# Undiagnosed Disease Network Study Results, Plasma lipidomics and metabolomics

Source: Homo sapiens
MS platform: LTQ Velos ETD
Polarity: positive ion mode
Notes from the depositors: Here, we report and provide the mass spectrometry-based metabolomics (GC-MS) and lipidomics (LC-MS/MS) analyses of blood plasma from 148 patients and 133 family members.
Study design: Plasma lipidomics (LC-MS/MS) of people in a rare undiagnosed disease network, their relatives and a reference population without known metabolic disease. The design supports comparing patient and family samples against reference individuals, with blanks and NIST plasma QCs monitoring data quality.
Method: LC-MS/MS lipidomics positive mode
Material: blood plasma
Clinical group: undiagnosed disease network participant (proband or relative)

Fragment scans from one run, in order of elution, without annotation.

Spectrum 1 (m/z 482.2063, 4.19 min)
strong (>30%): 339.2506 409.1149 423.9030
medium (5-30%): 95.0473 164.1569 166.1261 213.0712 296.7118 319.3715 336.9606 346.9328 412.6983

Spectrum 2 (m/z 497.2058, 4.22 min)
strong (>30%): 401.2158 419.1962 465.1531
medium (5-30%): 197.0335 440.1386 441.1368 447.1695 479.1812
weak (<5%): 301.2279 466.1272

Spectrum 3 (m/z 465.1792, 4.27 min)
strong (>30%): 387.1369 409.0758 433.0828
medium (5-30%): 331.0537
weak (<5%): 377.0403 386.2643 408.4382

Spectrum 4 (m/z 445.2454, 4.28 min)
strong (>30%): 316.8577 356.9004 405.7917 415.7866 445.2421
medium (5-30%): 96.9336 106.9165 318.1457 326.8561 336.7521 375.4225 387.7749 418.3710

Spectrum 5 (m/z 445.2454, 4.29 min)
strong (>30%): 409.1927 427.2658 429.0963 436.7213
medium (5-30%): 110.9567 271.1319 284.1412 313.1800 387.1986 391.2137 399.2333 399.9332 426.1459 428.4619

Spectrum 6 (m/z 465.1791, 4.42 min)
strong (>30%): 387.1762 409.1188 433.1609
weak (<5%): 331.1867 377.0836

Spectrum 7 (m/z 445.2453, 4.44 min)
strong (>30%): 426.2574 427.3637 428.3103 429.1735 436.8365
medium (5-30%): 289.2549 315.2096 331.3235 332.8141 365.2537 385.3951 401.3601 413.6601 421.9352

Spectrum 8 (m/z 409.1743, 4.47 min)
strong (>30%): 331.0769 377.0581 391.3377
medium (5-30%): 117.0791 159.0870 175.0839 233.1315 245.0736 291.2371 349.3067 351.0883 352.0542 353.0981 392.3060

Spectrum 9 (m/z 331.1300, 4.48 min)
strong (>30%): 174.9790 231.0949 275.0935
medium (5-30%): 83.0323 181.0706 227.0495
weak (<5%): 101.0299 186.2415 275.7789 301.2173 313.2072

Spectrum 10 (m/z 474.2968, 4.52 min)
strong (>30%): 387.2074
medium (5-30%): 413.4139 437.3348 438.2873 455.2090 456.2956 457.1632
weak (<5%): 331.1597 357.2852 371.0938 388.3721 465.3620

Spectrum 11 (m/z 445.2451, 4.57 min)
strong (>30%): 309.0744 427.3993 429.1317
medium (5-30%): 100.0811 211.0975 343.1250 387.0173 409.2694 413.1077
weak (<5%): 391.3200

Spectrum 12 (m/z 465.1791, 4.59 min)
strong (>30%): 387.1855 409.1154 433.1399
medium (5-30%): 331.1974 447.3299
weak (<5%): 377.1708 408.2288

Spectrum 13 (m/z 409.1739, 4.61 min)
strong (>30%): 377.1571 391.4488
medium (5-30%): 117.0608 233.2414 293.2260 311.1647 331.2397 335.3479 349.2340 355.0352 363.3065 365.2519 367.2462 392.4340

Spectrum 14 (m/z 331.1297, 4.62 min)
strong (>30%): 174.9260 231.0241 275.0305
medium (5-30%): 83.0260 180.9625 226.9461
weak (<5%): 101.0871 313.1112

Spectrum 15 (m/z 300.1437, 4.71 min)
strong (>30%): 282.2354 283.1206 300.1476
medium (5-30%): 206.1884 229.1769 241.1477 242.1863 254.2066 258.9592 265.9656 268.3004 271.3195 272.1932 281.2686

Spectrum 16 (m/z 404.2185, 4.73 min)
strong (>30%): 237.9096 247.9052 354.9230
medium (5-30%): 219.8983 316.0178 320.8540 336.9120 364.8275 364.9185
weak (<5%): 306.0325 330.8466 381.0789 381.7382 382.0728

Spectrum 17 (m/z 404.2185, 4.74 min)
strong (>30%): 386.2814 387.2773
medium (5-30%): 111.0885 191.1500 243.7229 304.9759 318.9975 344.2925 346.1235 359.8023 362.9787 364.0969 377.7077 385.4129

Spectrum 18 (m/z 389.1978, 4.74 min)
strong (>30%): 332.1336 333.1357 389.1983
medium (5-30%): 318.8562
weak (<5%): 175.0150 277.0730 311.2204 320.8549 328.8553 330.8507 331.1293

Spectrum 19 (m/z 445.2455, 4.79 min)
strong (>30%): 403.8725 409.2594 427.2622 428.9941
medium (5-30%): 260.2727 322.2060 329.2128 333.1285 379.0686 385.2968 387.2214 391.4520 426.4556 428.1882

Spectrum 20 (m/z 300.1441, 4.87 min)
strong (>30%): 282.0483 283.1985
medium (5-30%): 107.0153 152.0332 156.0710 168.0505 183.1746 198.9351 200.1460 240.0657 241.9010 264.0931 265.1248 269.0173

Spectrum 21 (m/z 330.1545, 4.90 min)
strong (>30%): 207.1150 268.2949
medium (5-30%): 145.0842 186.0729 270.3346 272.2371 302.9026 312.2162 313.2047
weak (<5%): 188.1225 255.2342 271.2259 284.1756 295.2596

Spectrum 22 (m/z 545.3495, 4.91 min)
strong (>30%): 96.0805 97.0839
medium (5-30%): 138.9924 227.9246 237.9236 277.9529 320.8575 383.3082 455.8113 485.1117
weak (<5%): 113.9350 141.0792

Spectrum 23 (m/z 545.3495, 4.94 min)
strong (>30%): 485.0511 487.2280 509.2625 527.3001
medium (5-30%): 277.7947 415.2439 451.3643 459.9719 499.9335 503.1860 504.3884 518.0501 518.8900 528.1922

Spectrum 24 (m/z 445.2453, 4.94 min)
strong (>30%): 316.8582 356.9005 405.7907 415.7862 445.2440
medium (5-30%): 138.9928 145.1042 179.0353 267.9669 300.1456 326.8540 375.7428 387.7784
weak (<5%): 298.8451

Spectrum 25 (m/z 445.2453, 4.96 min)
strong (>30%): 427.2365 429.1395
medium (5-30%): 195.2312 333.1391 383.3618 385.1622 387.2072 389.2050 399.3279 406.9586 409.3245 417.4443 428.3886 436.6693

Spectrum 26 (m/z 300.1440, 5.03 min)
strong (>30%): 258.0773 282.1442 283.1301
medium (5-30%): 113.0694 123.0082 174.0389 193.7874 212.2492 228.1868 244.1859 268.2235 270.0783 285.1831 290.8345

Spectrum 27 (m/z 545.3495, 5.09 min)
strong (>30%): 96.0805
medium (5-30%): 97.0838 227.9255 277.9529 361.0095 455.8226 494.7270 504.7069
weak (<5%): 198.1216 246.9505 323.7494 329.2333 436.3836 460.8658

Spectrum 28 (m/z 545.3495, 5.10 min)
strong (>30%): 485.0912 487.1583 509.2214 527.3854
medium (5-30%): 278.1266 415.3809 450.2141 471.3222 503.8811 510.2801 513.3994 518.1182 524.7733 528.2531

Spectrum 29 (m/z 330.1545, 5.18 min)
strong (>30%): 186.0626 207.0417 268.2087
medium (5-30%): 97.1047 145.0421 255.1560 258.0745 269.1894 271.1303 272.2160 295.1611 312.0327 313.1679 320.9657

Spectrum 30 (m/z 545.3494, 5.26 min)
strong (>30%): 527.2511 528.3624
medium (5-30%): 264.0906 375.2767 385.2735 415.2039 457.4915 460.1987 485.1038 486.9765 509.1191 513.1104 518.0498 518.8178

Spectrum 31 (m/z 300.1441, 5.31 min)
strong (>30%): 224.1245 240.2283 283.3143
medium (5-30%): 114.0914 167.1491 176.0261 187.1104 207.1609 212.1718 227.2890 241.2420 242.2167 265.3141 285.0966

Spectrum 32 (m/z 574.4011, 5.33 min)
strong (>30%): 407.7884 417.7847
medium (5-30%): 138.9922 184.0733 306.0323 316.8572 318.8560 328.8536 367.7465 389.7791 405.7918 485.8962 516.7756 534.7904

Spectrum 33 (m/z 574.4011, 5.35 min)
strong (>30%): 555.3986 556.3639 557.3105
medium (5-30%): 277.1966 357.1813 399.4109 489.3645 499.7769 514.2070 516.0982 538.4931 541.6948 547.0541 565.0244

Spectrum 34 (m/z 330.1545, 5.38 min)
strong (>30%): 207.0868 268.2894
medium (5-30%): 145.1218 186.0067 253.9522 269.2978 272.2122 302.9235 311.3023 312.2852 313.2203
weak (<5%): 251.1943 270.2908 271.1748

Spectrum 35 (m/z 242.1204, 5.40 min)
strong (>30%): 182.0878 224.2169 225.1961
medium (5-30%): 110.9884 130.1259 150.1037 169.1059 189.1505 192.1723 195.0944 196.1992 199.1592 206.0619 212.2055

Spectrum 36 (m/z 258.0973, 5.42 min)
strong (>30%): 241.0983
medium (5-30%): 111.9955 126.1683 142.0838 195.0043 198.1212 198.9835 200.1638 201.1048 212.1714 220.7638 222.1083 223.0231 229.1076

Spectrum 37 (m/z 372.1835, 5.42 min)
strong (>30%): 372.1830
weak (<5%): 115.0938 186.0581 187.1508 304.0415 312.2252 315.1366 316.1389 321.8562 322.8532

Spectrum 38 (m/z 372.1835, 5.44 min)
strong (>30%): 312.1926 313.1751 316.1949 354.2068 355.2368
medium (5-30%): 85.1114 121.0568 186.0853 269.1910 315.1530 330.4013 341.3082 353.2738 356.0671

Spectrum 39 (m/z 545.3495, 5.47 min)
strong (>30%): 203.2162 357.1545 485.2344 500.9806 509.1103 527.4497 528.4513
medium (5-30%): 318.2520 360.3434 413.3738 415.1889 447.6903 467.4902 504.1349

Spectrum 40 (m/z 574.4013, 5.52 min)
strong (>30%): 318.8563 407.7885 417.7853
medium (5-30%): 97.9502 128.9231 138.9924 196.9035 326.8548 328.8532 344.3518 367.7395 377.7424 405.7891 485.8996

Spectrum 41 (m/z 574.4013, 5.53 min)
strong (>30%): 555.3207 556.3356 557.3584
medium (5-30%): 377.6985 463.1624 487.2159 489.0399 511.1805 513.6268 514.5757 516.3275 537.3860 538.4193 542.4339

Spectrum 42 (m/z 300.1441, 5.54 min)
strong (>30%): 283.1563
medium (5-30%): 121.0117 165.1887 167.9935 212.1131 214.9318 216.1324 224.7780 226.1093 244.1446 258.2800 258.9481 282.2986 300.1403

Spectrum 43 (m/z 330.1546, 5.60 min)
strong (>30%): 207.0435 268.1951
medium (5-30%): 145.0848 186.0408 251.1576 272.2253 302.8619 311.2343 312.1724 313.1775 320.8442
weak (<5%): 169.0912 270.2383 294.7008

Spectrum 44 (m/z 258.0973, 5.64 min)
strong (>30%): 240.1164 241.0901
medium (5-30%): 130.1156 160.0729 187.0518 199.1686 200.0784 212.0355 216.8685 222.2681 226.1955 230.1770 239.1803 243.2155

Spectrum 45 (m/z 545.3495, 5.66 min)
strong (>30%): 415.3257 433.1732 484.7622 527.4274 528.3343
medium (5-30%): 139.9032 251.2250 277.9614 382.3723 388.1908 457.2025 460.0534 469.3159 489.3381

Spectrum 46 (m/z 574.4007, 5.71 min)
strong (>30%): 407.7887 417.7847
medium (5-30%): 171.1373 317.2957 318.8564 326.8569 330.0622 405.7917 416.9250 421.1200 474.0331 485.8977 534.7812 556.4583

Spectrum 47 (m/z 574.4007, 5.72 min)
strong (>30%): 555.2731 556.3105 557.3561
medium (5-30%): 372.1450 383.2873 385.2929 389.3169 486.0455 489.0729 511.1466 537.2051 538.3440 541.2951 542.3191

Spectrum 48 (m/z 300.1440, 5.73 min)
strong (>30%): 283.1689
medium (5-30%): 93.1097 123.9289 129.9570 134.1122 168.1059 213.1002 226.1124 240.0217 255.0181 266.9839 268.1710 272.1867 282.2863

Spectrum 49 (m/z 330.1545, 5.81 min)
strong (>30%): 207.0593 268.2435 313.1721
medium (5-30%): 145.1033 165.1621 186.0102 253.1320 258.1805 269.2277 272.1946 311.3303 312.1580 320.8565
weak (<5%): 285.2780

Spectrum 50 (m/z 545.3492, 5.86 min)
strong (>30%): 178.8920 184.0280 253.1037 278.0806 357.0471 475.3258 485.1622 504.2249 513.3312 526.4306 527.3395
medium (5-30%): 240.1167 343.1833 431.2582

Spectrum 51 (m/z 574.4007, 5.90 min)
strong (>30%): 407.7883 417.7827
medium (5-30%): 99.9183 153.0240 193.1838 210.2098 220.1875 230.0198 230.2316 334.9449 375.1521 478.1129

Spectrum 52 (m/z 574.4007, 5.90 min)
strong (>30%): 451.4569 452.4174 555.4812 556.4044
medium (5-30%): 420.4493 455.1915 458.3125 487.3177 488.4967 514.2564 537.5872 538.5021 539.5061 557.4086

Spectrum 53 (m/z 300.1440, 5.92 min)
strong (>30%): 168.0441 182.9113 264.1844 282.1696 283.1596
medium (5-30%): 106.1136 124.8310 199.1013 210.0984 216.2254 267.1746 268.2069 281.2209 284.2292

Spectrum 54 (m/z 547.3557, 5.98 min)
strong (>30%): 487.2063 529.3361 530.3536
medium (5-30%): 433.1182 449.2587 452.2700 475.3236 488.1629 489.1412 493.3059 511.2931 515.3010 528.4351 538.5442

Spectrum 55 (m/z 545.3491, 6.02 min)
strong (>30%): 526.1908 527.2148
medium (5-30%): 186.0239 194.8234 283.1479 359.9402 412.9972 428.3482 451.1866 485.0817 489.0323 500.2423 525.2220 528.6154

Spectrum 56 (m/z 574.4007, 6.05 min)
strong (>30%): 487.2917 489.3567 555.5109 556.4419
medium (5-30%): 274.2323 306.0824 367.1653 431.4656 461.3598 481.3331 486.6686 516.4370 523.4191 551.8580

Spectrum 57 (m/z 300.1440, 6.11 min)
strong (>30%): 240.0452 254.2473 264.2883 282.3318 283.2608
medium (5-30%): 102.0573 104.1183 170.0800 182.7807 184.2070 189.1581 253.0402 265.1629 290.9253

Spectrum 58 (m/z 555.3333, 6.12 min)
strong (>30%): 95.0851 111.1527 168.9622 169.0444 186.0540 198.8652 257.8013 258.9813 316.8582 340.3833

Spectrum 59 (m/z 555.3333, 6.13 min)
strong (>30%): 537.2677
medium (5-30%): 339.2914 413.4456 423.2118 457.3303 468.9152 481.2649 493.0582 495.3054 497.1846 514.7940 519.4022 538.2473 546.6312

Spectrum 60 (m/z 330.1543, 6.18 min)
strong (>30%): 207.0064 268.1861 313.0830
medium (5-30%): 186.0208 245.2353 254.2310 255.0641 269.1890 270.1023 272.1618 302.9174 311.1550 312.1912 330.1522

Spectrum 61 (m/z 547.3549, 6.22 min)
strong (>30%): 529.3220 530.3869
medium (5-30%): 247.1964 403.2570 417.2304 459.2913 473.2917 485.5665 487.0587 489.5052 511.3765 515.1870 528.3248 538.6545

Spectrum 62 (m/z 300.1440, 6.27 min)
strong (>30%): 254.1782 282.2205 283.1751
medium (5-30%): 155.0911 172.1501 210.0686 211.0980 239.1595 240.8996 255.1924 258.2493 264.1866 265.2707 270.0357

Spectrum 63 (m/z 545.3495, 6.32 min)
strong (>30%): 184.0731
medium (5-30%): 185.0771 357.1454 527.4038
weak (<5%): 209.0800 230.0638 232.7550 238.9618 261.1256 267.1169 371.1651 382.7251 414.9003 432.1266

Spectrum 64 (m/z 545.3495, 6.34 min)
strong (>30%): 184.0290 527.3659
medium (5-30%): 185.0071 333.2465 411.4372 415.2361 485.1494 486.3284 487.2830 509.2569 513.3018 526.4370 528.2141 534.2085

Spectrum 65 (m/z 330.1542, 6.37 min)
strong (>30%): 186.0202 207.0992 268.2638 313.1537
medium (5-30%): 137.0422 145.0256 239.2646 269.2837 271.2788 272.2225 295.0870 311.1916 312.1883
weak (<5%): 124.0343

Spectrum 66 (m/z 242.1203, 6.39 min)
strong (>30%): 179.0877 182.1086 184.1245 199.1260 210.2057 225.1603
medium (5-30%): 109.0519 173.1647 177.2055 200.0250 201.0416 206.1868 207.2245 214.9713

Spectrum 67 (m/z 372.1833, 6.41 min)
strong (>30%): 354.3922 356.0349
medium (5-30%): 187.1738 268.2891 269.2028 312.1855 313.2859 336.3196 355.1836
weak (<5%): 186.0376 256.1960 260.2418 273.0865 337.1832

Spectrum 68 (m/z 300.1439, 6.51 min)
strong (>30%): 282.2166 283.2337 284.0324
medium (5-30%): 80.0694 156.1403 199.1929 226.0487 243.1639 256.2603 270.3325
weak (<5%): 95.0217 110.9028 253.0651 264.3140

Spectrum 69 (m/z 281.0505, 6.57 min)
strong (>30%): 207.0840 263.2374
medium (5-30%): 109.1061 123.1468 137.0633 139.1418 148.9614 150.9810 168.9613 205.0903 206.2159 221.1911 253.2626 267.0266

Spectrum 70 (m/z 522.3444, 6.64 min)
strong (>30%): 183.9798 185.0057 504.2760
medium (5-30%): 186.0239 457.3628 485.3451 486.3401 503.3448
weak (<5%): 124.9037 458.3511 467.3289 468.3236 502.3208

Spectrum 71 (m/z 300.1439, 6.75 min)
strong (>30%): 240.1461 254.2820 282.2263 283.2295
medium (5-30%): 132.9947 141.0583 152.1675 163.1655 189.0514 200.0893 236.1858 237.2124 256.2889 264.3214

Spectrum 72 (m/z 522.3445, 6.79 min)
strong (>30%): 184.0279 503.3344 504.3070
medium (5-30%): 185.0432 186.0284 502.3621

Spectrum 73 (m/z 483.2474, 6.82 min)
strong (>30%): 184.0732 483.2478
medium (5-30%): 104.1068 146.9818 337.2737 464.3132
weak (<5%): 105.1101 185.0770 258.1099 299.2590 359.2563 439.2209 465.3162

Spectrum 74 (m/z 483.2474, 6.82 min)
strong (>30%): 184.0155 464.2647 465.2781
medium (5-30%): 104.0372 146.9001 337.2519 359.2188
weak (<5%): 184.9517 439.1947

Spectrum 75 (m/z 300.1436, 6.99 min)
strong (>30%): 282.2178
medium (5-30%): 90.0319 112.1117 115.1283 126.1307 152.0491 169.1330 195.1040 223.9901 240.1839 254.8983 273.1361 281.2752 283.0898

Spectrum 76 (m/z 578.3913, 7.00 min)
strong (>30%): 559.3923 560.4120
medium (5-30%): 146.9951 165.0134 183.0968 211.0664 279.1211 349.2658 403.2644 421.3124 422.2505 520.2538 541.3719 542.3892

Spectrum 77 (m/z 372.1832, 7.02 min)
strong (>30%): 235.0584 261.1679 268.2432 269.2999 312.1085 331.2275 339.1723 340.2588 353.2934 354.2489 355.1326 356.0583
medium (5-30%): 147.0858 330.2689

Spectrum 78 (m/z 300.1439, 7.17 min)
strong (>30%): 254.1906 283.2430
medium (5-30%): 132.0322 158.8262 168.0281 209.8665 224.1147 225.0154 237.1360 258.0479 264.1739 268.2571 269.2136 272.9389

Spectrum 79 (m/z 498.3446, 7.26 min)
strong (>30%): 184.0269 185.0170 479.3305 480.2901
medium (5-30%): 186.0202
weak (<5%): 478.3122

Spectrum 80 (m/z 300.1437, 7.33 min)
strong (>30%): 282.2584 283.1658
medium (5-30%): 148.9476 167.9991 176.8415 181.0491 206.9652 212.2539 226.2693 236.2741 237.2328 242.0517 265.1774 283.9501

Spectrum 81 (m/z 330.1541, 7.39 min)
strong (>30%): 185.9822 207.1490 268.1986 313.0910
medium (5-30%): 73.0054 106.0061 145.0469 213.1617 258.0485 269.2247 270.0313 272.2363 311.2664 312.1173

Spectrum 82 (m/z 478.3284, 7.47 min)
strong (>30%): 419.2660 478.3237
medium (5-30%): 420.1383

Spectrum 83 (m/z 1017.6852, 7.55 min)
strong (>30%): 184.0732
medium (5-30%): 104.1068 496.3399 522.3556
weak (<5%): 124.9998 478.3290

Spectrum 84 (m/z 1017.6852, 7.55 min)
strong (>30%): 496.2878 522.2491
medium (5-30%): 478.2668 504.2641 510.2743 625.3669 679.4099
weak (<5%): 520.3113 522.8706 536.3196 958.5668

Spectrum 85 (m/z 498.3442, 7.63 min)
strong (>30%): 479.3166 480.2967
medium (5-30%): 104.1440 183.9965 184.9967 186.0196 478.3922
weak (<5%): 105.0235

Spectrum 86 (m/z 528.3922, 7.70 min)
strong (>30%): 104.1067 184.0731
medium (5-30%): 469.2874 510.3822
weak (<5%): 258.1076 345.3297

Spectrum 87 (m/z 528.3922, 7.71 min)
strong (>30%): 510.3257 511.3062
medium (5-30%): 184.0025

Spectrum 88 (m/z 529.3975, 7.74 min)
strong (>30%): 104.1068 184.0732
medium (5-30%): 105.1101 185.0769 512.3917
weak (<5%): 347.3369

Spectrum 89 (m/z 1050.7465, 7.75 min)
strong (>30%): 104.1068 184.0733 522.3560 529.3993
medium (5-30%): 504.3455 511.3888
weak (<5%): 124.9998 258.1103

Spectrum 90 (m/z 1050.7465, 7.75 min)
strong (>30%): 522.3446 529.3907
medium (5-30%): 504.3258 511.3787 528.7759 536.3785 543.3654 625.4100 632.5010
weak (<5%): 523.3972 991.6575

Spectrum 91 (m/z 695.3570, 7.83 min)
strong (>30%): 184.0582
medium (5-30%): 185.2082 191.1023 544.2249 546.3480 573.4487 592.1118 607.2888 621.3497 635.5486 636.2343 668.4434 676.5441 678.4659
